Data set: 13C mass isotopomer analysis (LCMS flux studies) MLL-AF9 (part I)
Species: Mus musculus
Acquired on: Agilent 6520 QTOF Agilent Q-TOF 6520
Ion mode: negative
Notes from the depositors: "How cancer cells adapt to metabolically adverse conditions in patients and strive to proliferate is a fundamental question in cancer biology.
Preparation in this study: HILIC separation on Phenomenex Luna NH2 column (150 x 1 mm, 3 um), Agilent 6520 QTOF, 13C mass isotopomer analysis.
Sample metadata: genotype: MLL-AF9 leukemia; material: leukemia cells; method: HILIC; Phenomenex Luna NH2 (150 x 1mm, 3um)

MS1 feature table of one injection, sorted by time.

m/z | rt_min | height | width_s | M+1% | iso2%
663.047 | 17.01 | 1.4e3 | 10 | - | -
685.202 | 17.01 | 1.4e3 | 14 | 48 | 31
324.021 | 17.02 | 5.0e3 | 8 | - | -
100.040 | 17.02 | 1.3e3 | 11 | - | -
207.068 | 17.04 | 2.2e3 | 102 | - | -
436.104 | 17.06 | 1.7e3 | 8 | 41 | -
272.089 | 17.06 | 1.6e3 | 13 | - | -
389.119 | 17.07 | 1.7e3 | 76 | - | -
317.097 | 17.07 | 1.6e3 | 13 | - | -
436.100 | 17.07 | 1.5e3 | 11 | 44 | -
521.112 | 17.07 | 1.4e3 | 47 | - | -
325.031 | 17.09 | 3.5e3 | 40 | - | -
157.009 | 17.09 | 1.3e3 | 9 | - | -
502.255 | 17.09 | 1.3e3 | 34 | - | -
442.133 | 17.11 | 2.8e3 | 53 | - | -
210.931 | 17.11 | 2.0e3 | 17 | - | -
290.967 | 17.11 | 1.4e3 | 9 | - | -
175.042 | 17.12 | 5.3e3 | 266 | - | -
621.036 | 17.12 | 4.7e3 | 11 | 25 | -
189.040 | 17.12 | 1.7e3 | 17 | - | -
452.093 | 17.12 | 1.6e3 | 11 | - | -
346.062 | 17.14 | 2.1e3 | 10 | - | -
983.052 | 17.14 | 1.5e3 | 9 | - | -
344.032 | 17.14 | 1.3e3 | 17 | - | -
195.033 | 17.14 | 1.3e3 | 12 | - | -
956.976 | 17.16 | 1.7e3 | 39 | - | -
173.004 | 17.17 | 3.4e3 | 6 | - | -
154.994 | 17.17 | 1.3e3 | 6 | - | -
519.110 | 17.19 | 2.5e3 | 48 | 42 | -
271.156 | 17.19 | 1.8e3 | 34 | - | -
272.089 | 17.19 | 1.3e3 | 10 | - | -
323.029 | 17.19 | 1.2e3 | 6 | - | -
580.255 | 17.21 | 1.2e3 | 21 | - | -
402.994 | 17.22 | 2.7e3 | 10 | - | -
195.031 | 17.22 | 1.5e3 | 81 | - | -
527.275 | 17.22 | 1.4e3 | 28 | - | -
663.344 | 17.22 | 1.2e3 | 43 | - | -
271.999 | 17.24 | 3.3e3 | 8 | - | -
360.142 | 17.24 | 1.2e3 | 14 | - | -
345.089 | 17.26 | 3.7e3 | 202 | - | -
